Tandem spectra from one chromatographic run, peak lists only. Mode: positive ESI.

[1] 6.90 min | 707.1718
184.8676 2,
200.9325 1,
214.9472 2,
299.0474 2,
301.0491 1,
355.0603 2,
357.0667 2,
495.2622 3,
496.2605 2,
551.3290 3,
607.3927 4,
608.3943 1,
663.4556 2,
707.1700 100

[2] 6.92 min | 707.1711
64.9454 1,
172.9578 2,
184.8684 2,
299.0534 1,
356.0625 1,
495.2585 2,
496.2690 1,
551.3270 3,
552.3370 1,
607.3942 4,
608.3953 2,
663.4514 3,
705.4948 1,
707.1691 100

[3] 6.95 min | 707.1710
172.9612 5,
184.8712 11,
228.9711 6,
495.2682 8,
496.2693 10,
519.2595 7,
551.3274 21,
552.3279 7,
607.3896 22,
663.4590 11,
664.4647 5,
705.3965 6,
705.5076 10,
707.1709 100

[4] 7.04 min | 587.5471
160.9944 2,
184.8664 5,
185.8674 2,
195.0801 1,
346.7770 1,
519.2587 36,
520.2645 11,
521.2693 3,
585.4966 2,
587.5477 100

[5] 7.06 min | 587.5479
104.9633 2,
172.9604 2,
184.8703 3,
214.9482 2,
252.8636 1,
284.7993 2,
519.2592 30,
520.2625 9,
521.2573 2,
558.0191 1,
585.4392 2,
587.5478 100

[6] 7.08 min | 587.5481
80.9148 1,
90.9458 1,
104.9654 2,
172.9681 1,
184.8691 3,
186.9739 1,
200.9335 1,
346.7777 1,
519.2578 22,
520.2623 8,
521.2627 1,
558.0170 1,
585.4284 1,
587.5471 100

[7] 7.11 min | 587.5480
90.9471 1,
104.9645 1,
158.9433 1,
172.9599 1,
184.8690 1,
200.9337 1,
214.9512 1,
519.2596 15,
520.2632 6,
521.2634 1,
558.0156 1,
585.4276 1,
585.5145 1,
587.5482 100

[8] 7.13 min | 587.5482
184.8708 1,
226.8609 1,
325.1528 1,
346.7831 1,
519.2584 13,
520.2625 6,
521.2663 1,
558.0162 1,
585.4281 1,
585.4802 1,
587.5472 100

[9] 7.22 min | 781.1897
104.9645 5,
116.1152 4,
184.8684 5,
214.9518 5,
781.1895 100

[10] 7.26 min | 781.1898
116.1186 4,
172.9561 2,
214.9489 2,
240.9514 2,
286.9919 2,
299.0540 2,
301.0575 2,
355.0623 2,
357.0580 4,
535.1992 2,
777.4329 2,
778.4935 2,
779.4859 2,
781.1896 100

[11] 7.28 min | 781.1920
116.1164 5,
122.0684 2,
172.9595 2,
184.8677 2,
214.9493 3,
226.9349 2,
240.9529 3,
519.2646 2,
778.5634 2,
781.1908 100

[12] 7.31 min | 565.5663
172.9564 6,
184.8704 13,
214.9482 6,
281.2828 18,
282.2667 93,
283.2707 21,
299.2928 15,
300.2984 8,
309.3175 22,
310.3000 100,
311.3056 19,
327.3253 22,
328.3308 5,
563.3797 6

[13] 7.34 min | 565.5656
90.9447 5,
172.9580 6,
184.8687 13,
214.9486 5,
228.9682 6,
281.2844 10,
282.2663 100,
283.2680 24,
284.2809 7,
299.2924 15,
309.3157 15,
310.2997 88,
311.3017 21,
327.3262 20

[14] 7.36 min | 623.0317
125.9663 8,
289.9332 7,
331.9436 12,
351.9485 11,
393.9639 26,
413.9717 12,
415.9659 8,
455.9832 15,
475.9910 20,
477.9842 28,
540.0037 100,
541.0045 9,
558.0186 26,
623.0299 81

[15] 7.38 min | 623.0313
184.8697 8,
214.9474 8,
331.9413 9,
393.9630 28,
413.9714 16,
415.9662 12,
455.9780 20,
457.9778 11,
475.9861 21,
477.9848 40,
540.0022 100,
541.0052 16,
558.0152 33,
623.0314 82

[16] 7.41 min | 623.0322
289.9297 10,
331.9421 17,
351.9545 8,
393.9630 20,
413.9718 18,
415.9664 12,
455.9798 16,
457.9736 9,
475.9874 20,
477.9842 45,
540.0038 100,
541.0095 9,
558.0146 37,
623.0295 90

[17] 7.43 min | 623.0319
184.8679 7,
289.9313 10,
290.9159 8,
331.9450 17,
393.9637 21,
413.9734 13,
415.9636 8,
455.9820 20,
475.9882 19,
477.9830 33,
540.0038 95,
541.0080 11,
558.0136 29,
623.0314 100

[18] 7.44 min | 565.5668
104.9639 12,
107.9393 7,
158.9424 10,
172.9586 15,
184.8701 8,
281.2802 12,
282.2664 94,
283.2702 19,
299.2940 22,
309.3139 16,
310.3003 100,
311.3042 18,
327.3243 15,
563.3870 8

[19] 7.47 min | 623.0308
287.9387 8,
331.9439 12,
333.9388 8,
351.9477 8,
393.9630 28,
413.9702 11,
415.9656 11,
455.9801 14,
475.9879 20,
477.9850 28,
540.0047 100,
541.0059 12,
558.0160 40,
623.0308 97

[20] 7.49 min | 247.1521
107.0327 12,
124.0613 100,
125.0643 2,
148.0641 31,
165.0922 8

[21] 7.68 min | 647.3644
104.9641 1,
158.9407 2,
172.9597 3,
184.8710 2,
219.0815 2,
240.9515 2,
323.1414 1,
334.8695 1,
644.3536 2,
645.3379 2,
645.4882 2,
645.5490 2,
647.3637 100

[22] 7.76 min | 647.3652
90.9471 1,
104.9647 2,
158.9424 1,
172.9593 1,
184.8700 1,
214.9508 1,
240.9537 1,
254.9702 1,
608.4204 2,
645.4860 1,
645.5501 1,
647.3647 100

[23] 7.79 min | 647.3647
104.9644 1,
172.9573 2,
176.9928 1,
184.8703 1,
186.9738 2,
240.9532 1,
254.9675 2,
364.9640 1,
608.4153 6,
609.4199 2,
645.4638 1,
645.5026 2,
645.5538 1,
647.3640 100

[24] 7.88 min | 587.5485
90.9499 3,
104.9641 4,
158.9410 2,
172.9584 2,
184.8690 2,
437.1908 1,
519.2038 1,
519.2599 41,
520.2617 17,
521.2687 1,
585.3939 1,
585.4493 4,
585.5004 2,
587.5479 100

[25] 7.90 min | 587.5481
80.9159 1,
90.9469 2,
104.9644 3,
172.9590 2,
176.9952 2,
214.9531 1,
254.9664 1,
371.1593 1,
519.2587 58,
520.2604 20,
521.2654 2,
585.4473 4,
585.5186 2,
587.5478 100

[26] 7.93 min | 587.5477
64.9456 1,
90.9478 1,
104.9655 2,
172.9604 2,
175.0123 1,
186.9748 1,
254.9695 1,
369.1890 1,
519.2578 51,
520.2607 21,
521.2865 2,
585.4460 7,
585.5224 4,
587.5473 100

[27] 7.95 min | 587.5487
90.9462 1,
104.9652 2,
158.9405 2,
172.9566 2,
186.9743 2,
197.0591 1,
200.9386 1,
240.9552 1,
519.2595 46,
520.2619 12,
521.2621 3,
585.4484 11,
585.5338 2,
587.5477 100

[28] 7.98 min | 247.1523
83.0301 3,
107.0326 10,
124.0616 100,
125.0645 8,
148.0631 25,
165.0918 6

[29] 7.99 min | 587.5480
90.9472 2,
104.9644 7,
158.9434 2,
172.9579 3,
175.0145 1,
200.9349 1,
204.9701 1,
254.9659 1,
519.2583 48,
520.2617 16,
521.2611 3,
585.4520 8,
585.5321 3,
587.5482 100

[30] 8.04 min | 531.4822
104.9639 6,
134.9776 5,
158.9411 6,
172.9584 5,
176.9934 6,
184.8696 6,
248.9971 3,
279.1070 3,
301.1984 4,
315.1751 4,
528.3176 4,
529.4010 5,
529.4573 4,
531.4825 100

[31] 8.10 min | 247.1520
66.0003 2,
83.0313 3,
107.0318 4,
124.0613 100,
125.0633 10,
148.0643 25,
165.0932 7,
189.0907 2

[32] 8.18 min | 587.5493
64.9442 2,
104.9660 1,
158.9417 1,
172.9606 3,
254.9666 1,
450.9952 1,
519.2581 44,
520.2634 18,
521.2628 3,
529.3842 3,
584.5313 1,
585.4476 30,
585.5304 2,
587.5488 100

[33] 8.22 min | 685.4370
683.4208 1,
685.4366 100

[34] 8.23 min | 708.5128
172.9576 11,
226.9337 7,
439.1999 21,
495.2623 88,
496.2631 32,
497.2700 9,
551.3270 100,
552.3275 56,
607.3880 74,
608.3943 40,
609.3911 8,
663.4536 57,
664.4547 22,
705.3977 7

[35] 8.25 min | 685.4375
685.4380 100

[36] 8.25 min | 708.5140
383.1337 4,
439.2007 17,
495.2635 100,
496.2657 33,
497.2656 5,
551.3275 90,
552.3328 41,
553.3336 6,
607.3917 84,
608.3932 40,
609.3962 9,
663.4551 63,
664.4585 31,
665.4546 9

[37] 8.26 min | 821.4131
685.4363 100,
686.4424 48,
687.4464 12

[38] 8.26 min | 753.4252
88.0820 15,
685.4384 100,
686.4418 50,
687.4437 9

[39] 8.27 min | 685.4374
685.4375 100

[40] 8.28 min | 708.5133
439.1990 20,
440.2053 6,
495.2627 91,
496.2655 36,
497.2729 5,
551.3265 100,
552.3291 40,
553.3323 8,
607.3893 79,
608.3941 38,
609.3943 9,
663.4539 61,
664.4581 27,
665.4642 8

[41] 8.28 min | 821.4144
685.4367 100,
686.4416 52,
687.4409 11,
688.4448 2

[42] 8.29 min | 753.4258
88.0818 14,
685.4373 100,
686.4407 57,
687.4446 14

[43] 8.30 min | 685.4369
685.4368 100

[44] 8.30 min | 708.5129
439.1968 20,
440.1992 6,
495.2621 93,
496.2663 30,
497.2650 5,
551.3270 100,
552.3287 43,
553.3346 8,
607.3906 79,
608.3934 41,
609.3981 7,
663.4537 59,
664.4573 27,
665.4586 7

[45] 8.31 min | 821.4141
685.4362 100,
686.4398 49,
687.4442 11,
688.4484 2

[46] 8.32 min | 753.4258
88.0820 10,
685.4365 100,
686.4393 48,
687.4442 10

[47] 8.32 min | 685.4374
685.4371 100

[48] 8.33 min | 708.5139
439.1992 19,
440.2026 7,
495.2635 92,
496.2659 38,
497.2690 5,
551.3260 100,
552.3298 42,
553.3359 10,
607.3909 90,
608.3944 45,
609.3970 10,
663.4548 63,
664.4577 32,
665.4616 6

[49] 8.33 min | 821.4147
685.4374 100,
686.4401 48,
687.4453 11

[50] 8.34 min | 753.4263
88.0821 12,
685.4379 100,
686.4402 49,
687.4434 11

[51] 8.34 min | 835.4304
173.0591 3,
685.4376 100,
686.4401 52,
687.4427 12,
688.4401 2

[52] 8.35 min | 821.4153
685.4375 100,
686.4420 50,
687.4460 11

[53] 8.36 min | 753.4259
88.0818 10,
685.4374 100,
686.4404 54,
687.4412 9

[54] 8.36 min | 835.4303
173.0587 2,
685.4357 100,
686.4404 50,
687.4437 11

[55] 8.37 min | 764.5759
101.0425 18,
102.0996 78,
103.1013 5,
104.9657 2,
685.4365 100,
686.4430 36,
687.4433 5,
703.4470 2

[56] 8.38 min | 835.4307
173.0586 4,
685.4376 100,
686.4402 53,
687.4453 13

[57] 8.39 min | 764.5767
101.0421 15,
102.0998 69,
103.1035 6,
685.4386 100,
686.4412 31,
687.4426 5

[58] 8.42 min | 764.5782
101.0421 14,
102.0996 78,
103.1025 7,
685.4390 100,
686.4410 29,
687.4407 5

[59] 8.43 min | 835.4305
173.0568 2,
685.4384 100,
686.4422 53,
687.4447 12

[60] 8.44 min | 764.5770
101.0431 17,
102.0995 84,
103.1033 8,
685.4382 100,
686.4407 38,
687.4473 5

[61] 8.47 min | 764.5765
101.0422 23,
102.0996 87,
103.1035 9,
685.4371 100,
686.4417 35,
687.4432 8

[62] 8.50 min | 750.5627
88.0820 11,
685.4385 100,
686.4423 31,
687.4445 5

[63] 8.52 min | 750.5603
88.0821 27,
685.4380 100,
686.4410 27,
687.4460 6

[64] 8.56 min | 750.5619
88.0820 26,
172.9596 3,
226.9360 3,
240.9508 2,
685.4382 100,
686.4385 29,
687.4427 6

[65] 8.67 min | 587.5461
104.9639 3,
132.9614 3,
158.9407 2,
172.9580 3,
186.9743 2,
240.9511 2,
315.1754 2,
367.1685 2,
519.2586 50,
520.2620 17,
585.2662 2,
585.3446 3,
585.5325 12,
587.5479 100

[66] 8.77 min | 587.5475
104.9654 2,
107.9391 2,
134.9771 2,
172.9565 3,
186.9742 2,
189.0309 1,
209.0632 2,
282.2655 2,
437.1861 2,
519.2583 49,
520.2583 19,
585.4487 2,
585.5306 13,
587.5467 100

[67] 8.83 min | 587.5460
90.9458 2,
172.9595 6,
186.9761 2,
190.9717 1,
191.0094 2,
221.9648 1,
310.2979 1,
343.2089 1,
438.1913 1,
519.2574 50,
520.2614 21,
521.2628 6,
585.5314 15,
587.5452 100

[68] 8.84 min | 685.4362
685.4359 100

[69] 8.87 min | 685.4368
685.4362 100

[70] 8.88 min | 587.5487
90.9461 4,
104.9634 4,
134.9813 2,
172.9576 4,
176.9931 2,
186.9768 3,
196.9782 2,
214.9510 2,
240.9513 2,
519.2574 52,
520.2601 20,
521.2676 5,
585.5309 20,
587.5469 100

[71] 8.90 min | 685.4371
685.4370 100

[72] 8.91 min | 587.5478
104.9632 1,
158.9426 1,
172.9566 3,
177.0323 1,
186.9766 1,
221.9607 1,
240.9537 2,
437.1862 2,
519.2581 43,
520.2618 17,
521.2651 3,
585.3425 2,
585.5305 13,
587.5477 100

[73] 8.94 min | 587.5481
90.9467 2,
104.9664 2,
132.9602 2,
158.9442 2,
209.0612 2,
226.9392 1,
240.9510 2,
343.2093 2,
437.1883 2,
519.2584 48,
520.2612 18,
521.2626 3,
585.5306 13,
587.5485 100

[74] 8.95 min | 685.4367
685.4366 100

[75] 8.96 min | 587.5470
90.9473 2,
104.9662 3,
172.9592 4,
226.9319 2,
240.9500 2,
519.2572 57,
520.2615 15,
521.2612 5,
584.5220 2,
585.3130 2,
585.4008 2,
585.4428 2,
585.5341 13,
587.5472 100

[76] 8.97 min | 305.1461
90.9455 11,
104.9645 7,
212.2182 5,
303.1318 9,
305.1448 100

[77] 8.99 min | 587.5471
90.9480 3,
104.9641 2,
166.9871 2,
172.9588 4,
186.9754 1,
240.9514 1,
519.2595 52,
520.2603 20,
521.2627 3,
584.2944 1,
584.5266 3,
585.4678 1,
585.5328 12,
587.5494 100

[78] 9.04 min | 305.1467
90.9478 7,
104.9653 11,
172.9586 4,
303.1303 9,
305.1462 100

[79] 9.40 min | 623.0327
289.9328 9,
331.9443 11,
351.9528 10,
393.9639 23,
413.9710 20,
415.9684 13,
455.9834 18,
457.9792 8,
475.9905 24,
477.9857 39,
540.0046 98,
541.0063 11,
558.0161 33,
623.0316 100

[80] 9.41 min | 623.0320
289.9314 9,
331.9437 12,
351.9519 11,
393.9633 21,
413.9701 17,
415.9653 15,
455.9823 23,
457.9774 7,
475.9895 25,
477.9852 32,
540.0035 100,
541.0062 11,
558.0154 36,
623.0320 88

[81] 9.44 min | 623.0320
125.9665 8,
289.9310 8,
331.9442 13,
351.9515 9,
393.9630 29,
413.9704 17,
415.9669 15,
455.9827 25,
475.9908 28,
477.9843 46,
540.0045 100,
541.0051 11,
558.0148 40,
623.0317 98

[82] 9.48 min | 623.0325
289.9308 6,
331.9435 13,
351.9521 8,
353.9474 6,
393.9635 23,
413.9711 14,
415.9661 13,
455.9837 22,
475.9900 20,
477.9852 39,
540.0043 91,
541.0076 9,
558.0148 31,
623.0320 100

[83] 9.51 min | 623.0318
289.9324 7,
331.9445 12,
351.9506 7,
393.9639 23,
413.9707 14,
415.9662 13,
455.9819 19,
457.9785 5,
475.9891 22,
477.9851 36,
540.0034 94,
541.0047 9,
558.0145 30,
623.0315 100

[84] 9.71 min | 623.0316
289.9318 9,
331.9437 13,
351.9513 10,
393.9636 25,
413.9697 16,
415.9661 14,
455.9830 20,
457.9783 6,
475.9901 24,
477.9856 40,
540.0037 100,
541.0073 11,
558.0153 34,
623.0314 97

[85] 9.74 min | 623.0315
289.9313 8,
331.9441 15,
351.9512 11,
393.9637 26,
413.9705 15,
415.9663 16,
455.9823 22,
457.9783 6,
475.9899 23,
477.9857 41,
540.0038 100,
541.0071 11,
558.0157 34,
623.0319 95

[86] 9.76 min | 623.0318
289.9316 8,
331.9439 14,
351.9520 9,
393.9634 23,
413.9700 15,
415.9663 14,
455.9831 21,
457.9783 6,
475.9900 24,
477.9850 38,
540.0042 100,
541.0071 11,
558.0150 33,
623.0313 98

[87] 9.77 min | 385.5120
115.9319 13,
130.9778 36,
148.9893 26,
164.9635 80,
166.9623 16,
174.9591 14,
176.9856 13,
191.0035 29,
273.0282 14,
301.0313 33,
319.0424 100,
321.0394 43,
337.0527 17,
343.0831 25

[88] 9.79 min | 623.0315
289.9308 9,
331.9442 14,
351.9517 9,
393.9639 27,
413.9711 17,
415.9678 15,
455.9831 21,
457.9781 7,
475.9891 25,
477.9850 37,
540.0038 100,
541.0071 12,
558.0151 33,
623.0318 93

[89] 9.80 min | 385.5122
130.9758 31,
146.9510 13,
148.9888 40,
162.9677 14,
164.9636 72,
166.9663 15,
167.0033 14,
191.0025 26,
209.0173 15,
301.0297 18,
319.0424 100,
321.0407 32,
337.0531 24,
343.0898 23

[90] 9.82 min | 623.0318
289.9310 8,
331.9449 15,
351.9513 11,
393.9642 27,
413.9708 17,
415.9668 15,
455.9824 23,
457.9786 7,
475.9893 26,
477.9854 39,
540.0038 100,
541.0062 10,
558.0148 33,
623.0314 91

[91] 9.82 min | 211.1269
70.0313 58,
72.0123 12,
86.0662 15,
90.8743 11,
98.0307 67,
114.0654 48,
122.9977 24,
130.9771 13,
138.1039 61,
153.0429 13,
154.0518 100,
168.9265 12,
183.1284 22,
211.1262 61

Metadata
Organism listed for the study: Skin microbe isolates
MS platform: impact HD
Preparation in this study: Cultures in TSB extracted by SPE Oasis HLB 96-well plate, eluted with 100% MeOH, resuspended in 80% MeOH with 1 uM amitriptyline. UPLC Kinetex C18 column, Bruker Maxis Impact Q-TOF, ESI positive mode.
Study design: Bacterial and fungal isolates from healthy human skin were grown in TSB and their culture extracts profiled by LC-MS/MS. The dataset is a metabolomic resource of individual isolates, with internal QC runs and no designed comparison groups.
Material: culture extract of skin isolate
Setting: human skin isolate
Extract: SPE HLB, 100% MeOH elution
Medium: TSB
Data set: Human Skin Microbiome Isolates
MassIVE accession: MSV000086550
